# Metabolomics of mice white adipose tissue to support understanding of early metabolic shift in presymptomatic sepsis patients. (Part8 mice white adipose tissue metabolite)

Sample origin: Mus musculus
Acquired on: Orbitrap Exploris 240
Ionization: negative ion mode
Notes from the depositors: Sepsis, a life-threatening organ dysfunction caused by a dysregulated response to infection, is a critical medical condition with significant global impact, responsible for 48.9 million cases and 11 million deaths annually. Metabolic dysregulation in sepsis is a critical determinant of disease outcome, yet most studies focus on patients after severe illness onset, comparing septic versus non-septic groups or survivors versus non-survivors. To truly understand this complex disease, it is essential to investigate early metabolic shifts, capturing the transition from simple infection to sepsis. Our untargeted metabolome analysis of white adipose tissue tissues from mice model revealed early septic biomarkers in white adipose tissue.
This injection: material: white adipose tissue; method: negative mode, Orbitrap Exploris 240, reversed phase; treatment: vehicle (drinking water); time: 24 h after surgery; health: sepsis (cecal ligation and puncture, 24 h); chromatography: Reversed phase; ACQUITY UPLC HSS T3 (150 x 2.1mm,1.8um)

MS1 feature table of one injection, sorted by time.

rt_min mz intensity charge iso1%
4.62 405.901 1.9e5 - -
4.62 371.921 1.1e5 - -
4.62 390.933 1.1e5 - -
4.62 365.932 9.3e4 - -
4.62 375.961 8.8e4 - -
4.62 445.944 7.7e4 - -
4.62 407.898 7.5e4 - -
4.62 385.989 7.3e4 - -
4.62 113.989 6.2e4 - -
4.62 407.052 5.1e4 - -
4.62 455.972 5.0e4 - -
4.62 111.020 4.8e4 - -
4.62 394.946 4.2e4 - -
4.62 404.975 3.2e4 - -
4.63 359.031 1.9e5 - -
4.63 200.056 1.3e5 - -
4.63 488.918 1.1e5 - -
4.63 331.037 7.5e4 - -
4.63 400.962 6.4e4 - -
4.63 437.967 6.3e4 - -
4.63 487.909 5.9e4 - -
4.63 332.959 5.9e4 - -
4.63 383.991 5.8e4 - -
4.63 427.938 4.2e4 - -
4.64 231.099 8.5e4 - -
4.65 185.962 4.6e4 - -
4.67 115.040 5.4e4 - -
4.67 393.893 3.7e4 - -
4.67 383.864 3.2e4 - -
4.67 276.925 3.1e4 - -
4.68 336.060 2.0e5 - -
4.69 179.981 3.4e4 - -
4.70 123.902 1.2e5 - -
4.70 652.343 1.2e5 - -
4.70 133.907 8.0e4 - -
4.70 165.844 5.6e4 - -
4.70 285.853 4.6e4 - -
4.70 119.908 4.2e4 - -
4.71 271.059 6.9e4 - -
4.74 267.848 4.5e4 - -
4.74 178.880 4.3e4 - -
4.75 136.863 1.5e5 - -
4.75 172.868 1.5e5 - -
4.75 128.878 1.3e5 - -
4.75 161.045 1.3e5 - -
4.75 159.869 6.0e4 - -
4.75 316.801 5.6e4 - -
4.75 149.887 5.3e4 - -
4.75 249.934 4.5e4 - -
4.75 259.962 3.1e4 - -
4.77 231.135 9.3e4 - -
4.77 197.808 9.1e4 - -
4.77 195.811 7.9e4 - -
4.77 228.846 7.3e4 - -
4.77 199.805 5.5e4 - -
4.78 153.900 8.1e4 - -
4.78 248.887 7.1e4 - -
4.79 170.871 2.1e5 - -
4.82 436.969 1.5e5 - -
4.82 461.909 1.5e5 - -
4.82 481.967 9.3e4 - -
4.82 137.036 4.0e4 - -
4.85 230.843 4.1e4 - -
4.86 384.098 1.5e5 - -
4.86 213.873 8.2e4 - -
4.90 376.066 5.7e4 - -
4.91 656.715 9.4e4 - -
4.92 123.902 1.3e5 - -
4.92 433.188 1.2e5 - -
4.92 303.913 7.2e4 - -
4.92 102.934 6.5e4 - -
4.92 210.885 5.5e4 - -
4.92 297.827 5.0e4 - -
4.92 98.907 4.4e4 - -
4.92 318.798 3.4e4 - -
4.93 219.863 1.4e5 - -
4.93 484.789 5.4e4 - -
4.93 227.067 4.4e4 - -
4.95 163.847 1.6e5 - -
4.95 361.961 1.3e5 - -
4.95 129.867 1.2e5 - -
4.95 238.875 1.1e5 - -
4.95 187.873 1.1e5 - -
4.95 199.899 1.1e5 - -
4.95 371.990 1.0e5 - -
4.95 223.902 1.0e5 - -
4.95 338.859 9.6e4 - -
4.95 133.907 9.1e4 - -
4.95 148.879 8.9e4 - -
4.95 123.878 8.0e4 - -
4.95 213.915 7.2e4 - -
4.95 91.912 7.1e4 - -
4.95 352.854 6.2e4 - -
4.95 283.856 5.7e4 - -
4.95 275.918 4.7e4 - -
4.95 171.879 3.8e4 - -
4.95 512.794 3.5e4 - -
4.95 289.934 3.5e4 - -
4.95 145.881 3.4e4 - -
4.95 486.787 3.1e4 - -
4.96 100.934 1.9e5 - -
4.96 161.850 1.7e5 - -
4.96 129.936 1.5e5 1 13
4.96 209.834 1.4e5 - -
4.96 167.928 1.1e5 - -
4.96 153.913 1.1e5 - -
4.96 248.904 8.7e4 - -
4.96 189.870 8.2e4 - -
4.96 252.916 7.8e4 - -
4.96 143.884 5.1e4 - -
4.96 498.785 4.7e4 - -
4.96 158.908 4.4e4 - -
4.96 185.884 4.0e4 - -
4.96 122.894 3.9e4 - -
4.96 220.909 3.8e4 - -
4.96 295.882 3.7e4 - -
4.97 242.887 5.7e4 - -
4.98 133.907 8.1e4 - -
4.98 328.828 6.2e4 - -
4.99 163.929 4.7e4 - -
4.99 279.906 3.4e4 - -
5.01 476.094 1.5e5 - -
5.01 207.919 5.8e4 - -
5.01 554.720 5.3e4 - -
5.01 146.935 3.3e4 - -
5.01 408.788 3.3e4 - -
5.02 211.918 2.0e5 - -
5.02 326.830 1.7e5 1 13
5.02 182.897 9.3e4 - -
5.02 197.890 7.8e4 - -
5.02 346.047 5.1e4 - -
5.02 212.882 4.5e4 - -
5.03 286.189 9.1e4 - -
5.05 427.915 1.6e5 1 12
5.05 259.130 1.1e5 - -
5.05 389.943 4.8e4 - -
5.05 658.859 3.3e4 - -
5.06 589.073 1.6e5 - -
5.06 305.047 1.5e5 - -
5.06 335.061 1.4e5 - -
5.06 588.066 1.1e5 - -
5.06 512.929 1.0e5 - -
5.06 162.983 8.8e4 - -
5.06 366.998 8.5e4 - -
5.06 557.137 8.3e4 - -
5.06 414.945 8.0e4 - -
5.06 383.043 7.8e4 - -
5.06 135.032 7.4e4 - -
5.06 395.932 7.2e4 - -
5.06 157.931 5.3e4 - -
5.06 511.920 5.2e4 - -
5.06 431.909 4.6e4 - -
5.06 408.002 4.6e4 - -
5.06 434.986 4.4e4 - -
5.06 410.000 4.3e4 - -
5.06 466.923 4.3e4 - -
5.06 418.958 4.2e4 - -
5.06 397.031 4.1e4 - -
5.06 143.952 4.0e4 - -
5.06 480.991 3.9e4 - -
5.06 461.978 3.9e4 - -
5.06 110.976 3.6e4 - -
5.06 185.947 3.5e4 - -
5.06 205.035 3.1e4 - -
5.08 469.955 4.3e4 1 38
5.08 228.960 3.2e4 - -
5.11 227.905 6.8e4 - -
5.11 265.890 5.2e4 - -
5.14 201.124 1.5e5 - -
5.14 202.072 1.3e5 - -
5.14 455.787 3.2e4 - -
5.16 223.902 1.1e5 - -
5.16 153.913 8.0e4 - -
5.16 289.934 5.1e4 - -
5.16 146.935 4.2e4 - -
5.17 199.899 1.1e5 - -
5.17 352.853 7.0e4 - -
5.19 251.079 1.1e5 - -
5.19 303.913 8.4e4 - -
5.19 235.082 3.7e4 - -
5.20 251.104 4.8e4 - -
5.20 285.909 4.4e4 - -
5.20 145.881 3.2e4 - -
5.22 242.852 3.7e4 - -
5.22 169.907 3.5e4 - -
5.23 199.805 5.3e4 - -
5.24 221.842 1.9e5 - -
5.24 257.819 9.1e4 - -
5.24 223.840 4.1e4 - -
5.25 187.109 4.8e4 - -
5.25 466.817 3.9e4 - -
5.26 148.879 1.1e5 - -
5.26 102.934 6.9e4 - -
5.26 142.051 5.1e4 - -
5.26 262.858 3.3e4 - -
5.28 238.875 1.3e5 - -
5.28 133.907 8.0e4 - -
5.28 171.879 3.9e4 - -
5.29 511.793 1.3e5 - -
5.29 656.715 8.7e4 1 32
5.29 226.900 6.4e4 - -
5.29 554.720 5.6e4 - -
5.29 611.718 4.4e4 - -
5.29 147.942 3.1e4 - -
5.30 338.859 1.0e5 - -
5.30 465.787 1.0e5 - -
5.30 257.914 8.2e4 - -
5.30 334.864 5.6e4 - -
5.30 533.774 5.3e4 1 51
5.30 496.790 5.0e4 - -
5.30 556.720 4.1e4 - -
5.31 129.867 1.4e5 - -
5.31 187.873 1.1e5 - -
5.31 213.873 9.9e4 - -
5.31 91.912 7.5e4 - -
5.31 143.884 6.5e4 - -
5.31 91.004 6.4e4 - -
5.31 85.947 5.4e4 - -
5.32 129.936 1.7e5 - -
5.32 219.863 1.7e5 - -
5.32 144.923 9.6e4 - -
5.32 195.811 8.6e4 - -
5.32 123.878 8.1e4 - -
5.32 173.926 7.9e4 - -
5.32 165.844 7.5e4 - -
5.32 252.916 7.2e4 - -
5.32 224.895 5.7e4 - -
5.32 122.894 4.9e4 - -
5.32 203.844 3.6e4 - -
5.32 295.882 3.1e4 - -
5.34 170.833 1.3e5 - -
5.34 215.140 7.4e4 - -
5.35 183.848 1.3e5 - -
5.35 407.933 7.3e4 - -
5.35 427.991 6.7e4 - -
5.35 417.962 5.2e4 - -
5.35 204.897 3.2e4 - -
5.35 375.843 3.2e4 - -
5.36 187.861 1.6e5 - -
5.36 189.858 9.8e4 - -
5.36 238.858 7.0e4 - -
5.36 141.868 4.3e4 - -
5.36 265.929 3.8e4 - -
5.36 298.835 3.8e4 - -
5.36 199.887 3.5e4 - -
5.36 195.874 3.2e4 - -
5.36 136.872 3.2e4 - -
5.37 131.035 8.8e4 - -
5.37 255.900 5.0e4 - -
5.37 240.855 4.7e4 - -
5.38 197.890 9.8e4 - -
5.38 404.846 4.5e4 - -
5.38 340.854 3.9e4 - -
5.39 335.065 6.1e4 - -
5.41 246.965 4.1e4 - -
5.42 494.790 9.3e4 - -
5.42 482.790 6.7e4 - -
5.42 149.887 6.6e4 - -
5.42 163.929 5.3e4 - -
5.42 325.833 3.3e4 - -
5.43 326.830 1.9e5 - -
5.43 239.903 1.8e5 - -
5.43 172.868 1.6e5 - -
5.43 231.871 1.0e5 - -
5.43 153.900 9.6e4 - -
5.43 193.877 8.2e4 - -
5.43 328.828 7.7e4 - -
5.43 258.916 7.1e4 - -
5.43 316.801 6.5e4 - -
5.43 297.827 5.7e4 - -
5.43 476.776 5.6e4 - -
5.43 521.774 4.9e4 - -
5.43 318.798 4.4e4 - -
5.44 265.851 7.7e4 - -
5.44 203.906 5.7e4 - -
5.44 185.875 4.2e4 - -
5.45 209.834 1.9e5 - -
5.45 197.808 1.2e5 - -
5.45 293.885 1.1e5 - -
5.45 189.870 9.5e4 - -
5.45 228.846 9.1e4 - -
5.45 283.856 7.2e4 - -
5.45 203.886 7.0e4 - -
5.45 240.872 5.8e4 - -
5.45 233.861 5.1e4 - -
5.45 285.853 5.1e4 - -
5.45 150.876 3.9e4 - -
5.45 159.897 3.8e4 - -
5.45 177.845 3.8e4 - -
5.45 253.919 3.7e4 - -
5.45 235.858 3.5e4 - -
5.45 216.870 3.3e4 - -
5.46 255.822 9.0e4 - -
5.48 207.919 6.2e4 - -
5.48 416.847 4.3e4 - -
5.48 349.837 3.7e4 - -
5.48 472.834 3.5e4 - -
5.48 159.916 3.3e4 - -
5.49 177.957 2.0e5 - -
5.49 167.928 1.9e5 - -
5.49 201.889 1.2e5 - -
5.49 172.830 7.5e4 - -
5.49 243.890 5.9e4 - -
5.49 157.899 5.8e4 - -
5.50 123.902 1.5e5 - -
5.50 168.836 8.1e4 - -
5.50 274.859 7.3e4 - -
5.50 169.925 6.9e4 - -
5.51 385.031 1.9e5 - -
5.51 143.935 1.2e5 - -
5.51 431.038 1.1e5 - -
5.51 638.916 1.0e5 - -
5.51 317.091 6.2e4 - -
5.51 321.872 4.5e4 - -
5.51 609.913 3.6e4 - -
5.52 321.001 1.9e5 - -
5.52 386.040 1.7e5 - -
5.52 376.011 1.7e5 - -
5.52 463.983 1.6e5 1 17
5.52 229.937 1.4e5 - -
5.52 390.150 1.4e5 - -
5.52 316.057 1.2e5 - -
5.52 262.018 1.0e5 - -
5.52 157.931 9.8e4 - -
5.52 718.230 9.5e4 1 41
5.52 630.275 9.2e4 - -
5.52 141.936 8.5e4 - -
5.52 305.989 8.5e4 - -
5.52 306.028 8.1e4 - -
5.52 473.988 6.3e4 - -
5.52 189.940 5.6e4 - -
5.52 340.008 5.4e4 - -
5.52 186.934 5.0e4 - -
5.52 398.163 4.8e4 - -
5.52 118.993 4.7e4 - -
5.52 465.955 4.6e4 - -
5.52 352.100 4.5e4 - -
5.52 199.007 4.3e4 - -
5.52 659.094 4.0e4 - -
5.52 142.944 3.9e4 - -
5.52 180.034 3.8e4 - -
5.52 334.096 3.6e4 - -
5.52 203.074 3.4e4 - -
5.52 280.029 3.2e4 - -
5.52 454.027 3.1e4 - -
5.53 154.089 2.0e5 - -
5.53 188.941 1.9e5 1 20
5.53 570.285 1.6e5 - -
5.53 304.079 1.6e5 - -
5.53 634.288 1.5e5 - -
5.53 591.107 1.3e5 1 35
5.53 255.045 1.2e5 - -
5.53 415.215 1.2e5 - -
5.53 640.253 1.2e5 - -
5.53 240.109 1.2e5 - -
5.53 460.214 1.1e5 - -
5.53 845.353 1.1e5 - -
5.53 458.153 1.1e5 - -
5.53 143.952 1.0e5 - -
5.53 302.080 1.0e5 - -
5.53 185.947 9.7e4 - -
5.53 175.942 8.6e4 - -
5.53 301.989 6.9e4 - -
5.53 346.007 6.8e4 - -
5.53 508.010 5.9e4 - -
5.53 290.057 5.6e4 - -
5.53 191.020 5.6e4 - -
5.53 295.999 5.1e4 - -
5.53 344.007 5.1e4 - -
5.53 343.007 5.0e4 - -
5.53 493.994 4.6e4 - -
5.53 398.183 4.2e4 - -
5.53 432.144 4.1e4 - -
5.53 433.151 4.1e4 - -
5.53 581.150 4.1e4 - -
5.53 391.037 3.7e4 - -
5.54 325.014 9.4e4 - -
5.54 442.155 7.4e4 - -
5.54 309.984 7.3e4 - -
5.54 322.998 7.3e4 - -
5.54 433.133 6.8e4 - -
5.54 375.977 6.4e4 - -
5.54 112.988 4.3e4 - -
5.54 448.010 4.0e4 - -
5.54 590.100 3.3e4 - -
5.55 263.026 2.1e5 - -
5.55 296.987 2.1e5 - -
5.55 316.038 1.9e5 - -
5.55 315.049 1.5e5 - -
5.55 309.013 1.5e5 - -
5.55 298.984 1.2e5 - -
5.55 557.155 1.1e5 - -
5.55 330.022 9.6e4 - -
5.55 375.003 9.0e4 - -
5.55 386.005 8.7e4 - -
5.55 299.919 8.3e4 - -
5.55 332.964 7.7e4 - -
5.55 272.048 7.2e4 - -
5.55 367.027 5.7e4 - -
5.55 265.023 5.3e4 - -
